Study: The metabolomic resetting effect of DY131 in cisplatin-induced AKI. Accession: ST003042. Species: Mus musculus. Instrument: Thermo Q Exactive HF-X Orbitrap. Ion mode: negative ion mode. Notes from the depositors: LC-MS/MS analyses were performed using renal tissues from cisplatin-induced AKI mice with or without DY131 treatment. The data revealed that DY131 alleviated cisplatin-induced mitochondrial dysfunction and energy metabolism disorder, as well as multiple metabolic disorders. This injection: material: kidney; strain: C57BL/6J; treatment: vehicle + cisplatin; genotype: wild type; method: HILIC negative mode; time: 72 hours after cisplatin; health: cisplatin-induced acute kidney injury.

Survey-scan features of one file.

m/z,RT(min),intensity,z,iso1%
145.049,7.81,3.5e4,-,-
270.938,7.81,2.3e4,-,-
332.109,7.82,9.5e4,-,-
243.027,7.82,9.3e4,-,-
288.949,7.82,9.1e4,-,-
114.055,7.82,4.7e4,-,-
156.000,7.82,3.4e4,-,-
280.013,7.82,2.3e4,-,-
240.870,7.82,1.8e4,-,-
289.067,7.84,2.5e5,-,-
338.038,7.84,1.1e5,-,-
337.081,7.84,4.0e4,-,-
260.041,7.84,3.0e4,-,-
228.051,7.86,2.1e5,-,-
275.125,7.86,1.7e5,-,-
311.001,7.86,1.2e5,-,-
199.000,7.86,1.0e5,-,-
231.027,7.86,4.8e4,-,-
384.034,7.87,1.0e5,-,-
344.028,7.87,1.0e5,-,-
339.031,7.87,5.1e4,-,-
162.055,7.87,2.7e4,-,-
91.029,7.87,2.4e4,-,-
266.958,7.89,1.6e5,-,-
168.990,7.89,1.3e5,-,-
661.074,7.90,1.6e5,-,-
241.002,7.90,1.4e5,-,-
271.999,7.90,1.2e5,-,-
236.947,7.90,8.1e4,-,-
330.032,7.90,4.6e4,-,-
445.016,7.90,4.4e4,-,-
166.983,7.90,3.8e4,-,-
184.001,7.90,3.3e4,-,-
209.029,7.90,2.9e4,-,-
174.946,7.92,2.4e5,-,-
196.894,7.92,1.9e5,-,-
414.845,7.92,1.1e5,-,-
406.050,7.92,7.8e4,-,-
446.070,7.92,4.4e4,-,-
502.111,7.92,2.3e4,-,-
292.922,7.93,1.1e5,-,-
102.055,7.93,6.6e4,-,-
512.823,7.93,4.8e4,-,-
412.882,7.93,2.9e4,-,-
284.267,7.93,1.7e4,-,-
190.035,7.95,1.7e5,-,-
189.003,7.95,1.4e5,-,-
135.044,7.95,3.8e4,-,-
476.080,7.95,3.6e4,-,-
259.022,7.97,1.6e5,-,-
294.962,7.97,1.1e5,-,-
334.879,7.97,7.9e4,-,-
297.039,7.97,7.5e4,-,-
158.924,7.97,4.7e4,-,-
176.034,7.97,3.0e4,-,-
233.154,7.97,2.4e4,-,-
234.941,7.98,8.8e4,-,-
303.130,7.98,5.7e4,-,-
314.905,7.98,5.4e4,-,-
460.063,7.98,3.5e4,-,-
254.913,8.00,9.8e4,-,-
223.986,8.00,9.5e4,-,-
320.989,8.00,8.2e4,-,-
580.057,8.00,5.8e4,-,-
297.152,8.00,3.5e4,-,-
242.990,8.01,2.5e5,-,-
132.029,8.01,1.9e5,-,-
205.034,8.01,8.6e4,-,-
157.122,8.01,5.9e4,-,-
438.019,8.03,2.8e5,1,10
264.942,8.03,2.4e5,-,-
360.035,8.03,1.2e5,-,-
322.957,8.04,2.2e5,-,-
222.014,8.04,3.1e4,-,-
92.024,8.06,3.0e4,-,-
324.973,8.06,2.4e4,-,-
375.045,8.06,2.3e4,-,-
254.900,8.07,1.7e5,-,-
224.980,8.07,9.9e4,-,-
244.969,8.07,7.0e4,-,-
370.924,8.07,6.1e4,-,-
217.988,8.07,4.5e4,-,-
442.017,8.07,3.3e4,-,-
247.057,8.09,6.9e4,-,-
85.003,8.09,6.6e4,-,-
214.941,8.09,6.3e4,-,-
259.970,8.09,5.6e4,-,-
114.018,8.09,5.6e4,-,-
219.977,8.09,3.8e4,-,-
80.962,8.09,3.4e4,-,-
352.913,8.09,2.8e4,-,-
467.150,8.09,2.1e4,-,-
232.952,8.11,1.5e5,-,-
211.001,8.11,5.3e4,-,-
326.988,8.11,3.6e4,-,-
233.957,8.12,1.4e5,-,-
303.130,8.12,6.5e4,-,-
261.072,8.12,5.7e4,-,-
626.135,8.12,2.9e4,-,-
644.144,8.14,7.3e4,-,-
290.099,8.15,1.2e5,-,-
414.846,8.15,2.2e4,-,-
462.065,8.17,2.8e5,-,-
577.009,8.17,1.3e5,-,-
306.962,8.17,9.0e4,-,-
392.962,8.17,3.6e4,-,-
263.967,8.17,2.3e4,-,-
162.055,8.17,2.0e4,-,-
168.102,8.17,1.9e4,-,-
158.992,8.19,1.1e5,-,-
95.951,8.19,5.6e4,-,-
314.905,8.19,3.0e4,-,-
334.880,8.19,2.6e4,-,-
350.951,8.20,1.7e5,-,-
423.022,8.20,7.1e4,-,-
403.147,8.20,6.9e4,-,-
292.994,8.20,6.3e4,-,-
402.995,8.20,6.0e4,-,-
439.018,8.20,2.9e4,-,-
212.980,8.20,2.7e4,-,-
226.996,8.20,1.8e4,-,-
218.946,8.22,1.8e5,-,-
441.032,8.22,1.4e5,-,-
293.979,8.22,1.9e4,-,-
368.059,8.23,1.9e5,1,13
380.014,8.23,4.2e4,-,-
398.052,8.25,7.8e4,-,-
274.140,8.25,5.7e4,-,-
640.138,8.25,2.7e4,-,-
396.994,8.26,6.7e4,-,-
427.538,8.26,3.9e4,-,-
158.924,8.26,2.6e4,-,-
250.144,8.26,2.1e4,-,-
475.988,8.26,1.6e4,-,-
400.028,8.28,1.9e5,-,-
425.080,8.28,7.4e4,-,-
122.984,8.28,6.0e4,-,-
475.059,8.28,5.8e4,-,-
418.039,8.28,4.0e4,-,-
280.035,8.29,1.4e5,-,-
361.019,8.29,3.7e4,-,-
415.989,8.29,3.2e4,-,-
102.055,8.31,3.4e4,-,-
189.003,8.32,7.2e4,-,-
336.062,8.32,3.3e4,-,-
259.022,8.34,1.8e5,-,-
413.022,8.34,7.6e4,-,-
469.026,8.34,6.3e4,-,-
498.006,8.34,1.7e4,-,-
394.977,8.36,1.1e5,-,-
460.049,8.36,8.6e4,-,-
276.951,8.36,1.5e4,-,-
376.030,8.37,2.0e5,-,-
322.045,8.37,1.7e4,-,-
406.542,8.39,6.6e4,-,-
387.116,8.39,3.0e4,-,-
314.905,8.39,2.3e4,-,-
268.973,8.39,1.1e4,-,-
320.062,8.40,5.6e4,-,-
314.880,8.40,2.9e4,-,-
302.147,8.42,3.6e4,-,-
264.952,8.43,4.7e4,-,-
102.018,8.43,3.4e4,-,-
153.029,8.43,1.9e4,-,-
186.113,8.43,1.8e4,-,-
398.012,8.45,5.8e4,-,-
576.026,8.45,5.5e4,-,-
273.495,8.45,5.4e4,-,-
594.037,8.45,4.6e4,-,-
505.989,8.45,2.8e4,-,-
442.052,8.45,2.7e4,-,-
525.095,8.45,1.3e4,-,-
259.022,8.46,1.9e5,-,-
547.999,8.46,7.7e4,-,-
408.957,8.46,6.8e4,-,-
226.995,8.46,2.9e4,-,-
458.012,8.46,1.3e4,-,-
312.919,8.48,6.6e4,-,-
268.970,8.50,3.1e4,-,-
212.979,8.50,2.3e4,-,-
353.002,8.51,1.7e5,-,-
274.140,8.51,4.4e4,-,-
258.985,8.53,1.2e5,-,-
377.014,8.53,9.4e4,-,-
104.042,8.53,1.2e4,-,-
476.044,8.56,1.7e5,-,-
462.065,8.56,1.2e5,-,-
230.529,8.56,8.7e4,-,-
114.055,8.56,4.2e4,-,-
175.991,8.56,3.2e4,-,-
182.996,8.56,1.5e4,-,-
389.072,8.57,1.7e4,-,-
563.992,8.59,5.8e4,-,-
414.006,8.61,1.5e5,-,-
392.071,8.61,7.9e4,-,-
325.992,8.61,7.5e4,-,-
400.028,8.61,5.9e4,-,-
281.493,8.61,4.5e4,-,-
241.059,8.61,3.4e4,-,-
314.905,8.61,2.2e4,-,-
